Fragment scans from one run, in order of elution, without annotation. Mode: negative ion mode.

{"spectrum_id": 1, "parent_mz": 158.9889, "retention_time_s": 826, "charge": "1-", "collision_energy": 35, "peaks": {"146.6299": 2, "130.3590": 2, "110.4034": 2, "90.5064": 2, "79.6000": 2, "76.3114": 2, "67.2013": 2, "65.8505": 2, "61.0176": 5, "59.0135": 100, "50.9332": 2}}

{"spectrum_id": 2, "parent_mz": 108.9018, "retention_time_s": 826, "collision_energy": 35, "peaks": {"75.1024": 53, "69.0623": 55, "67.9665": 48, "67.0298": 100, "62.9946": 55}}

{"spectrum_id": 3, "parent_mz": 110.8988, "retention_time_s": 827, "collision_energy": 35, "peaks": {"103.3235": 95, "102.8263": 81, "102.7933": 82, "88.9636": 83, "62.6744": 93, "59.4715": 85, "54.6850": 86, "52.4735": 76, "50.1992": 100}}

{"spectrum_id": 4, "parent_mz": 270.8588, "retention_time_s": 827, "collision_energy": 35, "peaks": {"260.3823": 100, "250.4699": 85, "208.2850": 84, "154.4791": 89, "135.5386": 84, "132.9796": 99, "132.0596": 94, "93.7849": 86, "88.4419": 86, "82.2765": 79, "64.2816": 86, "63.2709": 81, "59.1995": 87, "55.3114": 84, "53.3310": 93}}

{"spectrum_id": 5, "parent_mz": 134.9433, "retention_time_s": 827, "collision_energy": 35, "peaks": {"131.0600": 35, "101.9854": 34, "99.9252": 83, "79.8973": 36, "59.0133": 100}}

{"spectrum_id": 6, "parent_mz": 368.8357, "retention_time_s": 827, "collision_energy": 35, "peaks": {"223.9064": 64, "216.1054": 65, "178.1822": 68, "176.8125": 68, "166.0794": 72, "150.0049": 83, "148.9700": 94, "132.9457": 100, "127.0398": 72, "55.9926": 60, "55.9490": 70}}

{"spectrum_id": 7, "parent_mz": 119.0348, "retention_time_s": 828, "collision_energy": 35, "peaks": {"59.0135": 100}}

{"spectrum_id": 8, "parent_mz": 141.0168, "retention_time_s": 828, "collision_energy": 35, "peaks": {"78.9184": 1, "59.0135": 100}}

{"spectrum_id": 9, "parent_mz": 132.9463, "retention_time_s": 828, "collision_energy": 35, "peaks": {"100.6098": 15, "97.7693": 14, "93.3645": 18, "75.1506": 14, "71.0133": 25, "60.8143": 15, "59.0135": 100}}

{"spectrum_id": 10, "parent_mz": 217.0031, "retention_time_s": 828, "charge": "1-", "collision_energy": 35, "peaks": {"217.0020": 6, "189.1118": 6, "174.9919": 24, "143.8680": 5, "59.0135": 100}}

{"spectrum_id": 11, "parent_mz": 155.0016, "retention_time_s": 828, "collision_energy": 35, "peaks": {"76.9695": 2, "59.0135": 100}}

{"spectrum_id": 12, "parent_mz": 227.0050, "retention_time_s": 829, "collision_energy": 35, "peaks": {"166.9834": 21, "148.9727": 11, "81.0151": 5, "59.0135": 100}}

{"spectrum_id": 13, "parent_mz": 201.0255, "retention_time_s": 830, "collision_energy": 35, "peaks": {"185.2787": 11, "169.7117": 11, "106.5881": 10, "100.4408": 11, "84.1005": 10, "75.7913": 11, "75.4919": 8, "64.1764": 8, "61.9917": 9, "59.0135": 100, "50.7214": 9}}

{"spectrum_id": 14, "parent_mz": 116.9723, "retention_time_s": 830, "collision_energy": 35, "peaks": {"107.0047": 29, "99.9253": 37, "75.0083": 49, "73.0289": 28, "59.0134": 100}}

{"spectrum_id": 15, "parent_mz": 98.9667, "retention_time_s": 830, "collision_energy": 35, "peaks": {"80.0543": 22, "60.9926": 100, "59.9371": 21, "59.0133": 32}}

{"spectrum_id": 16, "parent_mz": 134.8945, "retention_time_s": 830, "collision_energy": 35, "peaks": {"134.8940": 100, "99.9254": 46, "98.9960": 28, "85.0036": 26, "60.0210": 22, "59.0134": 60, "56.0700": 23}}

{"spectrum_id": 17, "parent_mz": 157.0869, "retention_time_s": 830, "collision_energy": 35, "peaks": {"59.0135": 100}}

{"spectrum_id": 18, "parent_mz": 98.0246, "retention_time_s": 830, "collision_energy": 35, "peaks": {"98.0240": 100, "95.8242": 51, "95.7059": 51, "94.3663": 60, "80.6424": 54, "75.5551": 59, "58.5950": 53, "52.2024": 54, "51.7666": 60}}

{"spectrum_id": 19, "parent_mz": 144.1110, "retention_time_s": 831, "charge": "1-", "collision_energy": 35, "peaks": {"144.1103": 100, "138.8907": 79, "138.0959": 90, "61.9880": 90, "58.9438": 85}}

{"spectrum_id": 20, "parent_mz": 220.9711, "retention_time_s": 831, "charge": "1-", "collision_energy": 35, "peaks": {"198.2043": 34, "166.9829": 40, "156.8987": 33, "126.9241": 34, "99.0379": 36, "98.8808": 30, "96.9716": 39, "67.0111": 34, "59.0133": 100}}

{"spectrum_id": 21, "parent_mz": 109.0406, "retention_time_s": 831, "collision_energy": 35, "peaks": {"74.3395": 100, "67.2288": 78, "66.4291": 79, "58.0179": 71, "55.8524": 77, "55.3633": 80, "53.9340": 79, "53.3754": 80, "51.2780": 93, "51.2094": 72}}

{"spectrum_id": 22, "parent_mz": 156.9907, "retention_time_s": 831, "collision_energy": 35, "peaks": {"59.0135": 100}}

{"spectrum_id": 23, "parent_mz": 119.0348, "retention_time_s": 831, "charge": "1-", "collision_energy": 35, "peaks": {"59.0135": 100}}

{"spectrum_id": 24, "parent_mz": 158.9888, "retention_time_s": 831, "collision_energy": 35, "peaks": {"146.8265": 1, "134.0551": 2, "103.0385": 2, "70.0494": 2, "61.0176": 4, "60.0167": 2, "59.0135": 100}}

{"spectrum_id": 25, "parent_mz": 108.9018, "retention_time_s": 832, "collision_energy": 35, "peaks": {"91.0882": 95, "83.0490": 82, "67.0296": 100, "56.9969": 88}}

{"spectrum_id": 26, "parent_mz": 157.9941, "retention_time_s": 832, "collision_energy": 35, "peaks": {"111.8440": 2, "85.9976": 2, "60.0168": 33, "59.0135": 100}}

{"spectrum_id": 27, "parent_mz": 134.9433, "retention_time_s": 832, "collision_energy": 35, "peaks": {"121.9648": 37, "110.0790": 40, "99.9252": 67, "80.0629": 35, "59.0133": 100, "56.9551": 33}}

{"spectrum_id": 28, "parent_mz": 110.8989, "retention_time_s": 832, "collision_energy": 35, "peaks": {"109.1310": 96, "98.8359": 100, "83.8533": 78, "79.3739": 81, "71.5861": 73, "66.1331": 74, "59.4506": 79, "56.4090": 79}}

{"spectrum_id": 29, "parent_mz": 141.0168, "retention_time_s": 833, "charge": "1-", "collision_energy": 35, "peaks": {"78.9184": 2, "59.0135": 100}}

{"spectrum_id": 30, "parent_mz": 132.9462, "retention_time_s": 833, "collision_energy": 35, "peaks": {"131.2076": 16, "120.3518": 17, "107.6157": 17, "72.2513": 16, "66.0137": 16, "64.8190": 16, "62.5216": 17, "59.0148": 22, "59.0135": 100}}

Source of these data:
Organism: Vibrio cholerae
Instrument: Thermo Fusion Orbitrap
Study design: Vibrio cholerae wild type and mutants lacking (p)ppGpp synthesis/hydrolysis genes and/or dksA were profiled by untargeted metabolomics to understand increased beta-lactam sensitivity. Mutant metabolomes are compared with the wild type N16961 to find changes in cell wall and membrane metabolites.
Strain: N16961 background
Material: bacterial cells
Genotype: wild type
Method: hilic neg
Study: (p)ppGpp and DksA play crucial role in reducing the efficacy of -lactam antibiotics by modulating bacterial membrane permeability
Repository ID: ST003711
